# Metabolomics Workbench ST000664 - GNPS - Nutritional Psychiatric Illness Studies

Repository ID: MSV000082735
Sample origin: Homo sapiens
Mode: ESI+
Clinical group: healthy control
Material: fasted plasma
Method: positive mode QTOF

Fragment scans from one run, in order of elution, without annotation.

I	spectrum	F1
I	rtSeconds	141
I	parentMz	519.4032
| mass | int |
| :-: | :-: |
| 239.1590 | 12 |
| 295.1993 | 5 |
| 303.2348 | 5 |
| 378.1011 | 3 |
| 434.1572 | 4 |
| 459.2056 | 15 |
| 501.3987 | 6 |
| 502.2281 | 5 |
| 502.4048 | 5 |
| 519.4030 | 100 |
$$$$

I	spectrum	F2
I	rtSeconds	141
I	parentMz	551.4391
| mass | int |
| :-: | :-: |
| 59.0628 | 26 |
| 184.0724 | 13 |
| 295.1966 | 47 |
| 313.2181 | 9 |
| 491.2227 | 12 |
| 491.2495 | 7 |
| 491.2788 | 5 |
| 533.4418 | 8 |
| 533.4780 | 8 |
| 551.4446 | 100 |
$$$$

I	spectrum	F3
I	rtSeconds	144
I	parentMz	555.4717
| mass | int |
| :-: | :-: |
| 59.0632 | 22 |
| 321.0222 | 6 |
| 355.0714 | 9 |
| 356.0700 | 12 |
| 371.1040 | 6 |
| 372.0976 | 17 |
| 372.1155 | 7 |
| 412.2823 | 6 |
| 538.1823 | 10 |
| 555.4745 | 100 |
$$$$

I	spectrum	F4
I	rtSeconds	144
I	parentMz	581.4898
| mass | int |
| :-: | :-: |
| 59.0634 | 38 |
| 184.0741 | 21 |
| 195.0345 | 33 |
| 295.1030 | 13 |
| 370.3521 | 100 |
| 371.0435 | 10 |
| 501.3808 | 15 |
| 521.2709 | 19 |
| 523.3568 | 36 |
| 564.4750 | 12 |
$$$$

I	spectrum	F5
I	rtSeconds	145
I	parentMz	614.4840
| mass | int |
| :-: | :-: |
| 403.3543 | 7 |
| 407.3818 | 7 |
| 421.3696 | 6 |
| 437.3559 | 4 |
| 543.4702 | 5 |
| 561.4859 | 51 |
| 579.4950 | 100 |
| 597.5030 | 51 |
| 614.4884 | 29 |
$$$$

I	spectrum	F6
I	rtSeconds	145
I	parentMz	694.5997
| mass | int |
| :-: | :-: |
| 100.1128 | 21 |
| 579.5351 | 62 |
| 634.4401 | 32 |
| 694.5933 | 100 |
$$$$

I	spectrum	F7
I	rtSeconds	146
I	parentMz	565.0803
| mass | int |
| :-: | :-: |
| 195.0368 | 30 |
| 329.0073 | 15 |
| 371.0558 | 100 |
| 565.0727 | 6 |
$$$$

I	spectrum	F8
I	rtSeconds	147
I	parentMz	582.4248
| mass | int |
| :-: | :-: |
| 184.0741 | 12 |
| 506.3599 | 7 |
| 524.3713 | 100 |
| 582.4225 | 11 |
$$$$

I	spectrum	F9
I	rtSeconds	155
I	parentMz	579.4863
| mass | int |
| :-: | :-: |
| 59.0643 | 18 |
| 383.3248 | 12 |
| 419.3801 | 24 |
| 435.3739 | 12 |
| 519.2363 | 32 |
| 521.3442 | 14 |
| 543.4652 | 10 |
| 544.4633 | 9 |
| 561.4843 | 100 |
| 561.5187 | 9 |
$$$$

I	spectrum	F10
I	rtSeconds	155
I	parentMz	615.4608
| mass | int |
| :-: | :-: |
| 281.2460 | 5 |
| 282.2514 | 3 |
| 317.2682 | 3 |
| 318.2752 | 2 |
| 335.2251 | 3 |
| 408.3799 | 2 |
| 562.4894 | 10 |
| 580.5021 | 26 |
| 598.5107 | 14 |
| 615.4559 | 100 |
$$$$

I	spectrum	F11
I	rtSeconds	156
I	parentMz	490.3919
| mass | int |
| :-: | :-: |
| 100.1131 | 59 |
| 195.0339 | 52 |
| 296.3054 | 22 |
| 309.2142 | 44 |
| 310.2205 | 100 |
| 328.2208 | 32 |
| 370.2405 | 56 |
| 387.2476 | 20 |
| 455.3300 | 47 |
| 473.3774 | 29 |
$$$$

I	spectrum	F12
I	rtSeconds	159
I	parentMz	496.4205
| mass | int |
| :-: | :-: |
| 89.0621 | 6 |
| 104.1076 | 10 |
| 133.0863 | 11 |
| 177.1133 | 8 |
| 184.0740 | 45 |
| 283.1766 | 38 |
| 443.3879 | 5 |
| 478.3322 | 10 |
| 479.3913 | 46 |
| 496.4207 | 100 |
$$$$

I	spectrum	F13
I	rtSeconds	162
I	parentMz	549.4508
| mass | int |
| :-: | :-: |
| 195.0352 | 37 |
| 199.0431 | 11 |
| 405.3805 | 18 |
| 419.3972 | 15 |
| 489.3191 | 30 |
| 531.4219 | 10 |
| 531.4343 | 22 |
| 531.4758 | 21 |
| 532.3205 | 14 |
| 549.4545 | 100 |
$$$$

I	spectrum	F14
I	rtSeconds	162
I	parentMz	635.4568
| mass | int |
| :-: | :-: |
| 59.0629 | 6 |
| 184.0739 | 2 |
| 195.0365 | 4 |
| 337.1990 | 2 |
| 355.2145 | 10 |
| 373.2196 | 3 |
| 511.3000 | 4 |
| 617.4571 | 2 |
| 633.3941 | 6 |
| 635.4508 | 100 |
$$$$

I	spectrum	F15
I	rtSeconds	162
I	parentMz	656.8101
| mass | int |
| :-: | :-: |
| 527.1851 | 9 |
| 581.2423 | 13 |
| 582.2405 | 11 |
| 583.2466 | 44 |
| 584.2449 | 8 |
| 637.3022 | 44 |
| 638.3107 | 6 |
| 639.3098 | 100 |
| 640.3127 | 21 |
| 656.8078 | 10 |
$$$$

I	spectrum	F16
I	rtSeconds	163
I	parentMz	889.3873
| mass | int |
| :-: | :-: |
| 59.0625 | 9 |
| 195.0367 | 32 |
| 253.0897 | 100 |
| 695.3613 | 22 |
| 889.3921 | 16 |
$$$$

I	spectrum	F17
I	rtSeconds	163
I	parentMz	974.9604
| mass | int |
| :-: | :-: |
| 525.1762 | 5 |
| 581.2379 | 15 |
| 581.2828 | 6 |
| 637.3060 | 100 |
| 639.3038 | 12 |
| 640.3277 | 7 |
| 654.3278 | 14 |
| 659.2879 | 68 |
| 974.9720 | 19 |
$$$$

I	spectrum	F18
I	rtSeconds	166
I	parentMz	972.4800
| mass | int |
| :-: | :-: |
| 335.1254 | 4 |
| 581.2464 | 19 |
| 581.2767 | 4 |
| 635.3015 | 4 |
| 637.3058 | 100 |
| 638.3102 | 5 |
| 654.3283 | 19 |
| 972.4805 | 14 |
$$$$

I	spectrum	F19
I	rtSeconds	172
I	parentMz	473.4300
| mass | int |
| :-: | :-: |
| 59.0633 | 40 |
| 116.9670 | 21 |
| 195.0360 | 100 |
| 201.0474 | 7 |
| 237.0776 | 28 |
| 279.0919 | 65 |
| 324.3277 | 26 |
| 368.3598 | 6 |
| 438.3339 | 5 |
| 473.4318 | 21 |
$$$$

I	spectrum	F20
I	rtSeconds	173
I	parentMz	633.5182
| mass | int |
| :-: | :-: |
| 59.0626 | 17 |
| 195.0345 | 2 |
| 241.0834 | 1 |
| 353.2018 | 4 |
| 373.2271 | 2 |
| 439.3872 | 1 |
| 615.4278 | 2 |
| 616.1899 | 2 |
| 633.5175 | 100 |
$$$$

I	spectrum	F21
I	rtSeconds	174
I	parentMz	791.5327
| mass | int |
| :-: | :-: |
| 116.9684 | 6 |
| 195.0359 | 100 |
| 597.4481 | 34 |
| 791.5342 | 57 |
$$$$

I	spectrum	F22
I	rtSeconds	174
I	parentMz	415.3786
| mass | int |
| :-: | :-: |
| 195.0352 | 46 |
| 221.0880 | 29 |
| 232.9785 | 50 |
| 263.2361 | 69 |
| 281.2650 | 33 |
| 371.1487 | 50 |
| 380.3668 | 38 |
| 397.3118 | 72 |
| 398.3627 | 52 |
| 415.3844 | 100 |
$$$$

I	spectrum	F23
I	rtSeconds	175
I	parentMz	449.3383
| mass | int |
| :-: | :-: |
| 59.0631 | 100 |
| 195.0382 | 20 |
| 254.9789 | 10 |
| 255.0023 | 33 |
| 366.9409 | 8 |
| 388.9807 | 12 |
| 413.3344 | 18 |
| 431.0172 | 16 |
| 431.3301 | 9 |
| 431.3570 | 13 |
$$$$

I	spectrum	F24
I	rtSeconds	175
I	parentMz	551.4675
| mass | int |
| :-: | :-: |
| 184.0751 | 10 |
| 195.0313 | 10 |
| 239.1573 | 7 |
| 345.3026 | 10 |
| 491.3303 | 26 |
| 497.4360 | 13 |
| 515.4532 | 42 |
| 533.4490 | 100 |
| 533.4838 | 11 |
| 551.4680 | 45 |
$$$$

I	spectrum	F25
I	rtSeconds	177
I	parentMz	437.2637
| mass | int |
| :-: | :-: |
| 59.0626 | 38 |
| 59.0752 | 10 |
| 195.0334 | 21 |
| 243.1199 | 12 |
| 256.9605 | 100 |
| 377.1426 | 5 |
| 402.3421 | 10 |
$$$$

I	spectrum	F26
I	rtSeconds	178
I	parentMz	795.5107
| mass | int |
| :-: | :-: |
| 515.2818 | 4 |
| 601.4809 | 23 |
| 673.4048 | 27 |
| 674.4263 | 4 |
| 733.3568 | 2 |
| 733.3926 | 4 |
| 735.2725 | 3 |
| 735.3851 | 3 |
| 735.4155 | 5 |
| 795.5038 | 100 |
$$$$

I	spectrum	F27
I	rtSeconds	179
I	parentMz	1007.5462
| mass | int |
| :-: | :-: |
| 619.4864 | 100 |
| 795.5106 | 13 |
| 813.5226 | 12 |
| 1007.5590 | 6 |
$$$$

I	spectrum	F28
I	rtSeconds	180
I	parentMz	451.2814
| mass | int |
| :-: | :-: |
| 59.0615 | 45 |
| 148.8918 | 9 |
| 195.0371 | 5 |
| 351.2470 | 11 |
| 390.9720 | 27 |
| 415.3583 | 12 |
| 416.3539 | 12 |
| 433.3574 | 14 |
| 434.3280 | 8 |
| 451.2778 | 100 |
$$$$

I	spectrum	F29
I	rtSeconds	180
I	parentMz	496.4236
| mass | int |
| :-: | :-: |
| 133.0864 | 21 |
| 184.0722 | 42 |
| 184.0887 | 13 |
| 283.1501 | 10 |
| 283.1753 | 100 |
| 355.3095 | 14 |
| 443.3743 | 46 |
| 461.3961 | 32 |
| 478.3295 | 13 |
| 479.3929 | 51 |
$$$$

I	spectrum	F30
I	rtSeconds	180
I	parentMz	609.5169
| mass | int |
| :-: | :-: |
| 59.0624 | 42 |
| 195.0366 | 25 |
| 280.2346 | 49 |
| 293.2301 | 18 |
| 294.2146 | 18 |
| 415.2055 | 83 |
| 538.4734 | 19 |
| 574.4642 | 61 |
| 592.4620 | 91 |
| 609.5251 | 100 |
$$$$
